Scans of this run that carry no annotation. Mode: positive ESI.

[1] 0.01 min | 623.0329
623.0336 807
602.0266 66
558.0162 181
540.0079 999
478.9987 67
477.9990 321
475.9925 186
457.9864 104
455.9888 155
415.9742 131
413.9826 77
411.9819 81
393.9700 153
373.9714 73
371.9662 90
353.9544 95
351.9601 125
331.9562 160
290.9200 74
289.9401 95
274.9385 88
247.9302 98

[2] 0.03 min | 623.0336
623.0341 999
558.0173 265
541.0089 145
540.0064 782
477.9930 300
475.9969 275
455.9927 153
427.0090 80
415.9699 114
414.9595 75
413.9796 155
395.9660 90
393.9700 208
351.9567 121
349.9665 92
329.9562 79
289.9448 82
274.9312 111
248.9778 126
245.9373 76
186.9651 82
125.9909 111

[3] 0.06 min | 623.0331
623.0322 999
558.0193 329
541.0074 103
540.0109 867
478.9911 131
478.0504 87
477.9931 395
475.9910 249
457.9863 108
455.9912 151
415.9741 123
413.9800 165
393.9762 113
375.9297 89
371.9691 83
351.9599 174
331.9537 121
331.0007 116
327.9626 78
305.3174 93
266.9288 82
125.9939 85

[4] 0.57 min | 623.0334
623.0333 893
602.0309 84
558.0175 267
541.0162 137
540.0057 999
494.0075 99
477.9915 425
475.9928 176
457.9938 102
455.9853 174
415.9727 235
413.9806 274
393.9700 238
364.7328 92
352.0625 84
351.9624 187
349.9620 127
333.9459 81
292.9239 110
247.8394 89
230.9294 80
154.8432 89

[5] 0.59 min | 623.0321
623.0331 999
558.0187 321
541.0104 363
540.0084 582
477.9859 616
475.9961 192
456.9980 129
455.9853 268
455.9256 96
415.9815 113
414.9700 85
393.9711 309
373.9694 119
353.9578 195
351.9599 97
331.9544 288
329.9646 160
289.9434 84
248.9835 90
247.9319 150
204.9768 165
192.0825 86

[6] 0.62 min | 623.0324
623.0294 865
558.0145 221
541.0114 92
540.0069 999
477.9890 348
476.9935 86
475.9913 198
457.9856 97
455.9936 256
415.9792 84
395.9695 92
393.9738 98
391.9703 73
373.9597 80
349.9701 74
332.9407 75
331.9541 133
329.9629 93
290.9276 113
289.9496 101
207.9624 80
89.0790 75

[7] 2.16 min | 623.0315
623.0325 999
559.0156 121
558.0173 209
541.0077 247
540.0068 970
478.9897 90
477.9901 327
475.9977 218
457.9961 140
455.9888 326
415.9741 105
414.9617 82
413.9760 138
393.9726 307
353.9594 113
331.9576 153
290.9302 122
289.9424 99
274.9271 93
246.1524 78
232.9362 80
182.9737 79

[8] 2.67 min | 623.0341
623.0331 758
558.0183 320
541.0007 212
540.0895 125
540.0058 999
479.0047 116
477.9911 307
475.9945 203
455.9853 181
415.9715 226
413.9795 111
395.0304 84
393.9712 154
351.9593 83
349.9824 93
342.6747 92
333.9482 116
331.9585 94
329.9584 122
247.9387 107
184.9798 83
136.0629 148

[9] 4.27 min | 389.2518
389.2524 999
352.2325 101
312.1662 99
299.0486 99
295.1495 121
272.0886 107
233.1921 108
208.1459 103
206.1318 143
205.1335 399
203.1064 132
201.1366 99
178.1233 285
167.0402 92
150.0280 92
149.0266 195
145.0566 92
144.0814 92
139.1189 145
123.1164 118
122.0501 116
97.0940 129

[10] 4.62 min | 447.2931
447.2920 999
445.2108 117
391.0244 115
382.2729 126
338.9240 112
331.1414 128
314.1504 112
309.0973 162
306.8821 153
300.9942 112
297.1029 115
245.1492 112
236.9646 139
233.2309 153
202.1189 123
187.1734 112
172.9508 132
153.0723 128
153.0403 108
149.0145 121
146.9735 141
110.0723 159

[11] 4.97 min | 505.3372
505.3350 999
493.1445 121
447.1345 99
441.1105 105
413.2605 295
409.1870 113
402.1405 107
372.9794 111
356.2264 101
353.2425 97
353.0482 109
340.0526 117
323.0172 97
286.9299 107
286.7952 123
275.1602 93
265.1432 123
253.1915 101
139.0488 113
131.0043 109
120.0449 109
89.0604 131

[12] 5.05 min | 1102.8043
582.8879 87
565.9012 140
564.8959 408
563.8999 344
562.8969 999
561.8986 201
560.8970 522
560.2711 76
545.9150 73
544.9168 68
543.9276 129
543.9159 82
542.9089 526
541.9146 103
540.9113 338
539.9125 87
538.9308 70
482.9370 129
355.9525 68
303.1262 69
222.8841 73
167.0265 72

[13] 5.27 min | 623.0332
623.0338 999
558.0171 325
557.7965 87
541.0233 89
540.0078 918
520.0087 98
477.9922 436
475.9960 260
455.9868 125
426.2578 107
416.9518 117
415.9753 128
413.9743 201
393.9717 176
352.9451 99
351.9614 85
333.9535 87
331.9538 141
293.7105 90
291.9363 176
274.9337 102
212.9864 85

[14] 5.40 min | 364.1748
338.2365 142
334.2052 118
322.7061 147
287.1519 158
273.1621 160
234.1923 162
233.1903 999
233.0428 109
228.9641 107
227.1329 154
218.0435 100
216.0725 113
213.0965 113
205.1371 142
201.0945 154
162.1348 134
159.1171 100
158.0482 102
145.0495 118
144.0887 147
114.0918 98
91.0562 129

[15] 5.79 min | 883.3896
836.3576 52
630.1066 53
567.1260 52
455.1918 67
454.7449 54
454.1930 263
453.4318 60
453.2566 99
453.1890 999
453.0848 51
452.7802 66
445.2027 71
440.3464 54
379.3985 51
334.1762 60
328.9135 60
297.1887 54
297.1348 109
257.1063 52
233.1703 60
184.0752 65
138.0542 66

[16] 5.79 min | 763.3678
643.0965 75
633.1290 85
631.0600 69
611.0962 87
455.1946 132
454.1938 165
453.1880 999
375.8832 72
335.1709 67
334.9543 69
333.1673 453
333.1358 78
333.0180 79
311.1988 72
294.1807 67
272.8468 88
233.2310 105
231.1259 102
184.0763 73
172.9901 67
131.0019 75
100.9932 91

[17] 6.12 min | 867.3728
777.0403 37
749.0374 47
604.5292 39
457.2027 46
456.1656 69
455.2835 39
455.1713 167
454.1757 344
453.1680 999
438.1998 60
437.2003 133
417.2115 44
416.2051 49
302.8423 39
281.1300 44
231.0594 44
191.9052 35
177.0928 38
158.9065 43
157.0551 44
152.0314 48
151.0061 41

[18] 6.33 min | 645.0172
645.0081 813
641.4392 671
607.1420 671
604.0699 742
558.0030 742
555.1891 899
511.1214 642
475.8357 628
450.8029 699
437.0615 856
437.0074 999
428.9541 842
426.6969 956
424.2039 699
313.2704 928
292.8322 671
291.2220 856
233.1764 642
175.1354 770
151.0770 985
118.0473 671
117.0921 799

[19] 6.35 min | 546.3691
546.3727 999
543.4855 382
497.2801 382
455.1859 349
430.1982 362
387.1505 349
384.9165 402
381.3175 409
379.1275 382
367.1933 422
344.2034 355
343.8900 422
343.0427 369
342.8844 396
337.1024 396
301.8709 469
130.0526 349
124.1079 429
123.1200 576
97.0628 422
87.9271 369
86.0988 496

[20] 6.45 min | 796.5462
796.5461 999
734.3340 150
681.2677 127
660.2888 145
653.4517 150
652.9539 125
644.0244 119
611.2550 122
588.6768 132
577.9993 127
546.1303 132
508.2805 117
506.3150 140
488.1422 178
477.2459 119
475.4411 142
364.2054 119
339.2427 168
250.0821 114
237.1116 117
213.1053 127
185.0798 152

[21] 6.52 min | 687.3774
651.1698 87
604.3185 71
539.2630 73
521.5141 73
468.8365 69
413.2666 78
411.1961 126
410.1938 568
409.1899 999
408.1401 103
399.2788 71
391.1383 81
371.1499 67
364.9946 111
354.1744 118
353.1644 267
336.1958 67
335.1521 481
325.1638 79
323.1542 67
317.1405 129
314.1714 84

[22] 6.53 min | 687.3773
623.3337 54
611.1060 55
595.3188 151
575.1878 56
539.2767 54
526.7617 53
512.8755 58
475.3457 57
413.2711 60
411.2843 58
411.1894 135
410.1949 405
409.1909 999
408.9293 73
407.3189 53
364.8620 72
353.1650 79
337.9076 53
336.1570 91
335.1542 283
318.1551 86
314.1822 53

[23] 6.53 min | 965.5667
961.0254 50
912.3948 57
890.1180 45
687.3749 83
681.2936 45
648.0461 43
641.5951 52
635.9732 46
596.3353 47
595.3320 86
489.0781 49
411.1986 105
410.1939 165
409.1915 999
323.1634 62
308.2732 46
308.1650 47
301.1944 44
300.2808 44
228.1707 41
205.1059 46
139.0065 61

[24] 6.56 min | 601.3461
562.0444 108
540.2980 118
489.4481 103
483.2494 157
481.2631 104
428.1439 103
393.2807 94
325.1638 106
324.1664 260
323.7430 99
323.2424 186
323.1604 999
322.2732 317
322.1694 149
321.1684 637
320.9378 96
314.2108 101
301.1788 175
282.2824 251
246.9925 103
199.0282 97
189.0850 97

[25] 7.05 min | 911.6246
911.6231 999
908.6652 110
836.8979 122
649.5295 106
647.4035 119
512.7314 122
487.3080 142
467.2026 133
462.6721 106
385.2832 142
365.6674 133
359.2188 119
341.2960 119
292.1351 103
235.1779 122
234.1791 158
233.1719 115
207.9998 101
184.0778 112
175.1349 252
158.1281 153
117.0895 155

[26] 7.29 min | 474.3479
457.3008 725
297.0964 714
257.7891 690
250.2332 714
233.1735 928
225.1184 773
221.1396 738
213.0793 797
207.1380 725
173.0974 773
161.0967 725
157.1281 690
151.1186 797
143.0884 738
139.0371 999
133.0853 773
115.0985 868
108.0877 714
107.0836 928
101.0712 714
99.0787 773
97.0629 856

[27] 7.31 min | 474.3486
461.2282 578
442.5267 500
267.0140 718
235.1536 587
233.1764 543
225.1133 605
193.1215 578
173.0502 561
148.0358 491
141.0955 587
139.0721 578
134.0869 508
133.0875 640
121.0663 500
118.1100 666
117.0989 640
115.0813 622
108.0881 999
105.0689 491
99.0819 552
87.0430 508
79.0678 666

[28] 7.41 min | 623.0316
623.0305 999
621.3406 115
619.4026 100
558.0134 406
540.0049 798
478.9896 120
477.9892 276
475.9935 241
456.9942 197
455.9846 305
448.3032 108
415.9761 140
413.9787 202
411.9818 114
393.9689 111
391.9816 117
352.9461 167
331.9560 145
310.3077 161
289.9449 207
242.2802 137
184.0763 151

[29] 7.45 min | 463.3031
463.3043 999
415.1965 86
378.1970 88
354.1474 70
340.1848 99
294.3172 88
293.1638 72
258.9203 82
225.1156 84
201.0750 76
163.0937 83
161.1296 75
156.1051 68
156.0729 82
141.0579 100
133.0922 71
130.9657 82
127.0351 79
111.0450 84
107.0877 91
97.0688 82
91.0905 74

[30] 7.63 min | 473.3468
473.3456 999
471.3495 76
363.2045 75
340.2355 60
337.3414 69
247.1639 60
235.1413 76
226.9921 62
219.2751 63
213.0756 111
197.0808 62
193.0457 64
191.1101 69
173.1338 58
165.0821 70
159.1095 74
151.0793 66
147.0410 60
132.0849 66
122.0767 63
113.0601 88
93.0722 66

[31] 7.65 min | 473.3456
473.3459 999
468.4064 58
464.1998 60
415.3026 52
394.2978 49
363.1893 57
350.2819 55
324.7519 53
321.1403 60
234.1486 56
227.1149 49
218.1168 60
217.0876 57
213.0791 72
193.0479 77
178.0861 48
175.0365 58
173.1364 60
158.0581 48
149.0649 68
137.0657 54
112.0373 59

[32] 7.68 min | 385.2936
385.2954 999
383.2247 80
328.0831 113
327.0786 383
311.1910 73
264.9975 80
240.2657 82
237.1421 83
214.1018 86
194.1229 89
185.1637 79
183.1944 70
178.1260 80
166.1695 80
165.0899 108
162.0999 82
153.1241 92
153.0650 79
136.0460 75
135.1224 113
123.1156 77
79.0501 89

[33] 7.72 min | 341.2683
341.2687 999
339.3416 80
283.2693 80
281.2874 142
259.1311 80
252.2654 99
228.1047 110
217.0203 108
208.8810 89
207.1064 108
187.9112 114
182.1009 87
149.1359 173
148.0769 84
143.0859 120
123.1189 106
112.1026 101
111.0925 123
108.0794 95
107.0876 177
105.0750 131
91.0733 110

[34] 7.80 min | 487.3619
487.3616 999
424.2737 64
404.2479 66
370.1821 65
346.2424 65
327.0812 81
304.1965 69
298.1732 79
295.2285 65
292.2135 67
264.2376 102
254.1729 74
245.1338 69
234.9617 74
201.0889 104
186.1605 78
181.0697 71
177.1142 64
136.0483 66
125.8480 70
119.0928 93
79.9239 62

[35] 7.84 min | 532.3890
532.3928 999
530.3256 288
425.8097 257
362.2500 403
298.1606 367
293.2162 268
291.2086 608
290.2110 624
267.1940 549
264.2242 253
262.1558 284
233.1750 296
196.1050 264
175.1356 442
171.0657 264
136.1269 276
135.0459 284
117.0915 687
115.0744 280
109.0859 304
108.0886 375
87.0428 268

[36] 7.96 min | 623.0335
623.0332 626
621.4487 282
558.0141 301
541.0024 140
540.0084 999
483.4008 217
478.9948 156
477.9919 556
475.9967 258
455.9938 124
438.1718 127
393.9756 135
371.9587 120
331.9560 239
308.2768 133
292.9309 147
264.2650 210
243.1614 127
199.1345 135
184.0877 172
168.0092 126
143.0288 147

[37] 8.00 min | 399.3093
399.3109 999
397.2382 207
356.2078 51
353.2385 57
310.1468 65
287.1284 84
285.1113 310
276.7483 64
265.2757 52
264.2730 52
236.1422 76
229.0664 58
217.0203 58
216.0930 66
201.0804 59
195.0823 54
176.0731 67
169.1138 52
139.0768 51
129.0232 50
125.0931 59
109.0570 57

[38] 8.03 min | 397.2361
397.2346 999
395.2363 421
341.1014 308
286.1355 338
285.1188 300
263.1979 330
220.1266 346
211.0527 330
204.1248 338
203.1093 421
195.0683 458
193.0582 421
184.0670 330
167.0828 406
161.0587 488
149.0994 421
131.1180 390
131.0906 421
114.1109 571
109.0673 511
91.0676 458
87.0551 451

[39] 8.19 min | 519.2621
519.2617 999
479.2589 74
474.3367 71
433.3004 82
425.3922 71
364.1802 87
357.3114 87
337.2394 81
335.2201 96
324.1005 87
284.2692 82
265.2629 75
244.0954 80
217.1287 72
206.0807 97
193.0912 93
188.0339 74
166.0849 71
164.9315 77
155.0166 75
135.1201 72
133.0852 106

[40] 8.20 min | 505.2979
503.3161 733
503.3083 986
441.3483 946
419.1140 786
395.1591 999
393.1424 866
391.2213 866
336.1832 733
270.1774 733
267.1538 759
265.2758 733
265.1010 746
241.1045 746
235.1689 773
231.0897 826
191.1322 719
161.1042 813
155.0159 719
151.1137 866
150.9842 706
123.0826 959
82.0779 719

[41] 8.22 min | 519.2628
519.2606 999
378.6668 98
367.3455 76
363.1715 262
358.2322 77
325.1137 83
321.1616 77
308.1230 81
307.1512 85
307.1099 190
281.2238 95
271.1484 74
252.0517 78
249.1617 77
240.1391 74
216.0023 76
195.1821 77
181.1525 90
161.0940 76
137.0423 77
136.0737 74
124.0768 115

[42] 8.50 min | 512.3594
510.3801 135
438.2901 208
382.2190 140
340.2157 130
326.1603 244
294.2051 274
285.1532 110
284.1496 431
283.2646 119
267.1434 97
266.1401 295
239.1480 214
238.1456 999
210.1488 99
210.0812 105
201.1343 193
200.1303 989
182.0845 122
144.0670 143
127.0385 220
99.0440 159
84.0435 110

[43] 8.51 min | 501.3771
501.3768 999
469.1728 92
463.3096 92
359.1888 118
283.2679 174
275.2788 95
241.0798 114
227.0432 113
225.1481 100
215.0890 110
197.0822 126
195.0717 92
193.0468 171
179.0717 235
167.0701 93
166.0516 103
164.0672 100
153.0527 90
151.0822 100
149.0607 90
113.0221 102
109.0695 89

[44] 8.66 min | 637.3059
637.3051 290
621.4169 160
583.2463 170
582.2449 461
581.3615 152
581.2449 999
525.1757 370
495.4103 160
469.1213 149
448.2866 177
447.2934 380
394.0916 199
393.0857 609
389.2490 147
337.0280 387
264.2705 395
252.2731 162
239.0432 170
147.1161 189
117.0914 258
115.0774 218
99.0811 220

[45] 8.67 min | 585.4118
488.3127 142
422.2572 146
397.3680 170
354.2227 172
336.2214 386
324.2184 152
322.1707 140
281.1593 520
280.1545 999
278.1391 148
264.2844 150
263.1480 200
262.1441 487
242.1086 226
235.1518 244
234.1508 751
216.1375 190
214.1134 142
207.1410 426
176.1470 190
128.0608 158
98.9955 138

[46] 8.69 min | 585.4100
526.3686 203
422.2798 152
421.2606 199
415.2485 216
397.3707 230
336.2179 249
322.1636 146
285.1210 148
284.1105 216
280.1564 999
263.1399 187
262.1467 390
260.1945 173
235.1539 238
234.1501 485
223.0928 152
217.1389 195
216.1409 191
207.1432 208
206.1707 148
138.0566 210
137.1006 148

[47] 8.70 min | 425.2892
425.2872 999
423.2745 110
326.3052 139
322.3495 109
242.2883 91
219.1223 91
177.0585 120
163.1139 140
162.1303 94
155.0785 91
155.0142 99
149.0268 97
135.0855 104
131.0862 124
127.0798 92
126.0555 99
124.9999 117
109.1007 110
109.0676 101
104.0973 101
93.0723 132
58.9336 89

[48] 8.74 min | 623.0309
623.0342 822
621.4977 367
620.4759 190
558.1252 175
541.0069 378
540.0063 999
539.3073 198
539.2792 175
494.0100 205
477.9898 424
455.9946 483
451.2238 259
413.9756 244
411.9884 175
393.9666 264
331.9557 185
308.9998 180
287.1689 180
264.2695 339
194.0924 185
114.0728 177
93.0723 203

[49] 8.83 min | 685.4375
685.4360 999
629.4111 355
624.4762 136
608.4371 259
607.4421 152
569.3882 174
552.3184 139
495.3096 136
486.3041 145
392.2562 199
340.2469 156
293.0365 143
290.1769 168
283.1270 165
263.1337 152
242.1583 134
237.1118 148
221.1189 163
184.0759 230
133.0875 148
118.0880 154
115.0580 139

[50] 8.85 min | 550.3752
550.3748 617
435.2970 275
433.3712 259
379.2256 322
378.2350 547
364.1734 326
337.1918 408
336.1786 420
323.1633 367
322.1671 689
304.1564 307
277.1649 528
276.1619 999
263.1274 322
259.1548 297
258.1516 911
236.1376 341
235.1364 307
217.1236 585
190.1218 468
146.0954 266
121.0686 294

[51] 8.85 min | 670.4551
670.4584 630
668.4496 661
611.4509 507
608.4415 676
599.3944 584
595.4021 638
505.3383 645
423.2576 569
416.2259 599
390.2530 507
379.2281 561
362.2213 622
361.2139 753
306.1705 953
302.1995 515
291.2223 868
284.2800 522
283.2749 592
213.1055 768
186.1240 999
175.1319 999
117.0921 515

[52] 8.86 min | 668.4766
608.4259 229
608.3531 160
594.3940 128
505.3339 156
482.2755 180
447.2924 188
405.2760 126
389.2561 135
379.2205 149
362.2544 162
362.2164 327
361.2141 999
313.2024 245
283.2563 144
282.2810 203
264.2736 128
233.1729 222
215.1482 235
186.1249 192
175.1340 350
157.1040 215
117.0924 212

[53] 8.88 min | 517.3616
517.3582 999
515.3770 195
461.3052 167
405.2355 392
377.1795 155
283.1844 216
276.1959 162
275.1767 176
231.0686 146
229.0665 151
213.0773 230
209.1598 151
205.8925 144
203.1265 155
183.0707 185
179.1037 167
167.0727 139
163.1129 278
161.0841 155
150.0647 141
116.0708 153
109.9473 165

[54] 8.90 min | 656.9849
621.4130 209
563.3830 347
506.3405 209
505.3358 216
465.3414 329
447.2924 277
445.2760 240
389.2498 404
349.2535 381
313.1978 227
291.2171 224
267.1276 224
233.1763 521
204.1545 271
186.1230 237
175.1347 999
157.1273 347
137.1072 373
117.0917 749
115.0756 258
108.0858 214
87.0458 201

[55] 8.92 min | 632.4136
632.4131 999
630.4008 115
629.4128 175
576.3937 182
573.3948 128
572.3948 242
521.2975 104
520.2889 178
517.2899 62
506.3427 53
464.2525 69
463.2273 101
462.2704 55
461.2802 75
460.2682 123
387.1613 58
348.1378 76
343.2011 78
309.1573 58
267.0952 50
251.0989 98
205.0831 71

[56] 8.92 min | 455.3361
455.3353 999
453.3260 113
438.3358 113
413.2621 129
343.2932 97
322.2100 97
299.2518 103
264.2084 103
243.1490 95
227.1420 117
219.0427 119
212.1545 117
199.0644 117
181.0525 193
165.1664 139
162.0771 117
158.0657 107
153.1339 113
149.0947 107
135.1155 117
133.1058 111
123.0891 129

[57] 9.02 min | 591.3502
591.3508 999
532.3882 108
531.3301 255
479.2324 231
438.2798 94
419.2025 104
350.1625 284
322.1635 205
315.2083 185
311.1623 104
309.2127 91
304.1560 132
303.2263 104
281.1422 108
270.1086 94
264.1292 124
263.1306 427
262.1451 98
245.1251 103
236.1395 137
235.1345 421
190.1230 116

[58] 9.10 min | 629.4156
629.4167 808
627.4473 322
573.3947 331
572.3939 348
520.2928 217
518.2850 251
464.3027 408
463.3065 251
461.2674 237
460.2658 511
458.2518 228
422.2578 388
421.2574 617
334.1836 211
309.1325 220
308.1523 999
290.1413 397
280.1617 205
262.1436 280
245.1618 257
216.1369 225
153.0699 205

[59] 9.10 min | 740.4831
740.4763 483
738.4756 202
725.4945 183
697.4826 279
682.4753 510
658.4538 172
603.5309 786
599.5048 188
370.2050 175
273.1556 194
239.0839 177
237.2678 188
195.0129 188
189.1641 330
186.0807 224
184.0747 999
164.0128 415
138.0631 172
111.1240 199
104.1094 205
87.1200 172
86.0989 191

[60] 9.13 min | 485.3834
485.3801 999
482.2508 151
438.2846 87
435.3100 79
428.3784 86
406.4334 104
387.2646 98
372.2122 112
341.2672 89
237.1272 92
219.1136 84
209.1111 102
202.1278 90
198.0926 81
184.0808 79
167.0394 92
146.1195 101
130.0800 101
125.0977 102
97.1060 93
86.0031 79
59.9267 112

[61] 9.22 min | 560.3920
560.3948 999
557.3969 213
451.2313 297
450.2231 162
449.2669 162
449.2141 281
448.2623 464
418.7188 162
391.2798 178
369.2987 162
345.2255 162
260.1206 160
256.1031 140
240.0917 208
239.0917 491
212.1283 171
211.0970 171
193.0844 144
184.0728 149
175.1194 158
172.1152 137
105.0342 174

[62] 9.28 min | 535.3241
535.3234 999
481.3321 95
480.4123 93
477.3188 103
475.2993 107
423.2276 97
423.2015 106
365.1865 161
363.1747 222
361.1562 93
307.1099 101
294.1408 113
285.1314 105
254.1410 153
248.1368 98
213.0770 286
211.0623 269
208.1384 161
185.0770 148
171.0632 113
149.0606 134
124.1167 94

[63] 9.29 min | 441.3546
441.3555 999
416.3792 136
402.3034 125
396.3094 134
354.3001 145
319.1414 141
286.1892 130
285.2392 143
284.1583 125
281.0405 183
279.1254 181
265.2529 125
235.2053 143
181.1632 168
167.0339 228
163.1162 150
139.0380 136
125.0248 197
120.0883 161
119.0927 132
111.0443 161
91.0561 244

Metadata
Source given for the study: Homo sapiens
Mass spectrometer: maXis
Preparation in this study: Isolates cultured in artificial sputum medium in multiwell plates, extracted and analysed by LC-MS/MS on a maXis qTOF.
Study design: Cystic fibrosis bacterial and fungal isolates were grown in artificial sputum medium in plate format and profiled by LC-MS/MS. The design is a collection of isolates with blanks and mixed-culture controls, not a designed comparison.
Material: culture
Medium: artificial sputum medium
Project: CF Strains ASM Media
